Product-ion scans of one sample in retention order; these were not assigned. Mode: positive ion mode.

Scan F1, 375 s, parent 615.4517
{"peakList": [[89.0597, 5], [133.0861, 5], [177.1120, 3], [227.2012, 100], [228.2047, 19], [553.3962, 3], [597.4211, 11], [598.4263, 4], [615.4516, 12]]}

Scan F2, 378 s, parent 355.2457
{"peakList": [[77.0053, 2], [79.0206, 2], [85.0453, 2], [95.0348, 2], [135.0861, 3], [149.0985, 4], [155.0989, 3], [167.0897, 2], [172.1031, 3], [297.2414, 3], [313.2932, 9], [331.3010, 12], [333.7311, 2], [339.2354, 3], [349.3150, 5], [353.1909, 2], [353.2291, 9], [355.2450, 100]]}

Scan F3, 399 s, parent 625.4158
{"peakList": [[227.2005, 21], [228.2037, 2], [243.9408, 3], [245.9367, 6], [246.9210, 2], [247.9339, 3], [267.9438, 2], [269.9371, 2], [287.9459, 3], [331.9540, 3], [393.9706, 5], [413.9751, 3], [475.9924, 3], [477.9901, 4], [540.0065, 9], [558.0171, 3], [622.0287, 100], [623.0306, 27]]}

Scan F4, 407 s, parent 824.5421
{"peakList": [[255.2331, 3], [256.2357, 2], [595.3298, 2], [820.5920, 2], [821.5911, 1], [824.5425, 100]]}

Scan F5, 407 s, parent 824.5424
{"peakList": [[255.2314, 3], [256.2347, 2], [595.3323, 3], [820.5865, 2], [821.5930, 1], [824.5431, 100]]}

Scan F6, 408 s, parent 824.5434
{"peakList": [[255.2324, 3], [256.2343, 2], [595.3275, 2], [820.5844, 2], [824.5428, 100]]}

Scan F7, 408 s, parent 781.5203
{"peakList": [[779.5131, 100], [781.5197, 11]]}

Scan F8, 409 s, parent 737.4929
{"peakList": [[735.4872, 100], [737.4936, 11]]}

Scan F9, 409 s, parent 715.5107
{"peakList": [[89.0596, 5], [133.0859, 8], [177.1122, 4], [255.2325, 100], [256.2354, 18], [387.3102, 2], [713.5062, 13]]}

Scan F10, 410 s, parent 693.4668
{"peakList": [[691.4612, 100], [693.4673, 10]]}

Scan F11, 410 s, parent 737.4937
{"peakList": [[735.4875, 100], [737.4944, 10]]}

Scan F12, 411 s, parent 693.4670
{"peakList": [[691.4609, 100], [693.4668, 10]]}

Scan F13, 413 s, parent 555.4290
{"peakList": [[89.0598, 3], [133.0860, 3], [255.2325, 100], [256.2354, 18], [537.4001, 16], [538.4041, 6], [555.4307, 6]]}

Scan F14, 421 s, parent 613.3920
{"peakList": [[89.0584, 2], [166.0937, 2], [170.1317, 3], [199.1326, 11], [213.0706, 2], [215.1287, 5], [227.2008, 5], [228.1057, 2], [228.2110, 2], [359.1678, 4], [419.2680, 3], [459.2579, 12], [475.2523, 16], [490.3274, 3], [550.3455, 4], [610.3641, 15], [611.3727, 6], [613.3920, 100]]}

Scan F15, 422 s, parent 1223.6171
{"peakList": [[183.1184, 8], [185.1333, 11], [199.1507, 8], [397.1767, 7], [643.3995, 7], [684.4402, 9], [733.4796, 8], [1043.5450, 12], [1045.5573, 7], [1103.5895, 17], [1163.5948, 20], [1164.6021, 10], [1165.5796, 8], [1165.6635, 10], [1219.6646, 10], [1221.5824, 7], [1221.6920, 7], [1223.6191, 100]]}

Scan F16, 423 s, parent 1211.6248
{"peakList": [[146.1008, 7], [199.1509, 8], [225.1647, 9], [971.5331, 9], [1031.5693, 9], [1032.5723, 7], [1091.5714, 17], [1092.5795, 11], [1093.5844, 8], [1149.6255, 9], [1150.6210, 7], [1151.5812, 14], [1151.6392, 9], [1152.5959, 16], [1207.6310, 8], [1209.6338, 62], [1209.7296, 9], [1211.6298, 100]]}

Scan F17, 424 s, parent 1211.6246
{"peakList": [[185.1299, 7], [1031.5436, 15], [1033.5677, 9], [1089.6057, 9], [1090.6138, 9], [1091.5736, 11], [1092.5251, 8], [1092.5736, 11], [1094.5846, 7], [1149.6167, 8], [1150.6287, 8], [1151.6117, 19], [1152.6017, 19], [1207.5884, 9], [1208.6079, 8], [1208.6722, 8], [1209.6423, 58], [1211.6202, 100]]}

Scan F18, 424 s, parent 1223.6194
{"peakList": [[119.0858, 8], [133.0863, 7], [146.1028, 6], [657.3883, 5], [863.5054, 5], [923.5062, 5], [983.5429, 5], [1043.5472, 14], [1044.5652, 7], [1103.5693, 8], [1104.5789, 9], [1163.6062, 15], [1164.6000, 14], [1165.6146, 7], [1220.6725, 6], [1221.5955, 12], [1222.0162, 7], [1223.6212, 100]]}

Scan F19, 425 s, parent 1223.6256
{"peakList": [[133.0841, 8], [173.1297, 12], [261.1653, 6], [683.4214, 6], [725.4145, 7], [743.4443, 9], [863.5005, 7], [984.5176, 8], [1043.5422, 10], [1043.5826, 9], [1103.5861, 20], [1104.5636, 7], [1105.5537, 6], [1163.5934, 22], [1164.6144, 8], [1220.6603, 9], [1221.7458, 7], [1223.6177, 100]]}

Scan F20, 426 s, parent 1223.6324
{"peakList": [[166.0757, 6], [173.1337, 8], [195.1182, 7], [221.1330, 6], [271.2043, 8], [804.4587, 6], [863.4855, 7], [923.5180, 12], [1043.5349, 7], [1044.5709, 8], [1103.5867, 14], [1104.5712, 8], [1163.6023, 22], [1164.5946, 11], [1165.6064, 8], [1166.5868, 6], [1221.0126, 6], [1223.6195, 100]]}

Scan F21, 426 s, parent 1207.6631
{"peakList": [[133.0996, 39], [213.1623, 59], [242.2914, 37], [529.4086, 46], [589.4335, 38], [731.4587, 35], [791.4726, 44], [1029.6029, 48], [1031.5537, 62], [1091.5826, 100], [1092.5775, 46], [1147.6067, 47], [1149.6129, 57], [1151.5935, 92], [1152.5918, 45], [1178.2661, 40], [1204.6930, 70], [1205.6760, 75]]}

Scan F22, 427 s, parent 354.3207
{"peakList": [[87.0231, 5], [93.0355, 6], [95.0142, 11], [97.1025, 7], [107.0499, 5], [131.0892, 11], [135.0864, 8], [147.0778, 14], [293.2849, 6], [310.3019, 10], [313.2943, 26], [331.3026, 100], [332.3069, 29], [333.2967, 9], [338.3464, 23], [349.3148, 17], [350.3192, 11], [354.3236, 43]]}

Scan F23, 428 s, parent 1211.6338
{"peakList": [[89.0593, 3], [267.2130, 4], [529.4186, 4], [913.5923, 4], [971.5242, 4], [1029.5717, 3], [1031.5562, 6], [1091.5636, 10], [1092.5569, 7], [1105.5768, 4], [1150.6234, 5], [1151.5983, 13], [1152.6021, 6], [1153.5962, 8], [1207.6193, 4], [1208.6605, 5], [1209.6407, 42], [1211.6235, 100]]}

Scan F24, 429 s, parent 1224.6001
{"peakList": [[171.1188, 36], [186.1196, 29], [187.1490, 34], [209.1341, 25], [227.1796, 28], [567.4199, 30], [863.4905, 36], [983.5365, 24], [1043.5774, 23], [1103.5667, 82], [1104.5807, 39], [1109.6498, 36], [1136.0697, 31], [1163.5957, 100], [1164.6077, 52], [1221.6180, 33], [1221.7418, 26], [1222.7128, 27]]}

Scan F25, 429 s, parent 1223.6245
{"peakList": [[197.1319, 4], [325.2168, 5], [556.5492, 4], [803.4662, 6], [923.5120, 6], [983.5286, 6], [1043.5444, 9], [1044.5751, 6], [1103.5594, 6], [1104.5642, 7], [1160.6111, 5], [1163.5925, 25], [1164.6047, 5], [1165.6113, 5], [1220.6934, 4], [1221.6254, 5], [1221.7585, 6], [1223.6171, 100]]}

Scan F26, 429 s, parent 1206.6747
{"peakList": [[117.0688, 38], [131.0849, 25], [183.1176, 25], [185.1343, 23], [199.1458, 29], [362.2635, 24], [527.4253, 24], [1029.5646, 24], [1031.5620, 65], [1089.5872, 44], [1090.6213, 27], [1091.5688, 54], [1092.5861, 25], [1143.6193, 31], [1149.6101, 40], [1150.6334, 42], [1151.6085, 100], [1152.6064, 40]]}

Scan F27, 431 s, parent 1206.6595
{"peakList": [[171.1231, 42], [183.1149, 45], [185.1358, 43], [213.1709, 46], [255.2053, 47], [279.2145, 49], [789.4880, 41], [909.5365, 42], [971.5613, 57], [1032.5463, 47], [1089.5570, 44], [1091.5800, 81], [1143.6438, 41], [1149.5916, 57], [1151.6007, 100], [1202.6981, 67], [1204.6719, 42], [1206.6698, 88]]}

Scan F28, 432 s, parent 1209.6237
{"peakList": [[171.1132, 30], [283.2695, 29], [589.4259, 29], [791.4719, 30], [909.5356, 36], [971.5580, 55], [972.5436, 39], [1032.5558, 38], [1089.5897, 53], [1090.6008, 39], [1091.5863, 84], [1092.5769, 39], [1149.6210, 46], [1151.5923, 80], [1152.6116, 100], [1153.6083, 69], [1206.6453, 72], [1207.6471, 66]]}

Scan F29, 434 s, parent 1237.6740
{"peakList": [[157.1019, 65], [185.1447, 40], [283.2642, 59], [468.3780, 43], [704.1209, 54], [739.9054, 42], [820.4955, 40], [997.5589, 60], [1061.5861, 46], [1117.6136, 100], [1118.6251, 49], [1119.6123, 40], [1177.6208, 50], [1179.6226, 61], [1181.5969, 60], [1233.7307, 41], [1234.7061, 64], [1235.6719, 92]]}

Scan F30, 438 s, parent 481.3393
{"peakList": [[83.0867, 2], [89.0596, 16], [107.0683, 3], [133.0850, 22], [134.0883, 2], [177.1143, 11], [221.1366, 3], [223.1547, 3], [239.2298, 4], [283.1729, 4], [283.2633, 100], [284.2674, 27], [285.2645, 4], [479.3358, 7]]}

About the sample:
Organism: Homo sapiens
MS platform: maXis
Study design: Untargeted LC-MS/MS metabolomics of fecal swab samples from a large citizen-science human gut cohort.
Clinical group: unhealthy (not otherwise specified)
Extract: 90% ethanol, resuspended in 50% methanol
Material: feces
Title: AmericanGut3K dataset
MassIVE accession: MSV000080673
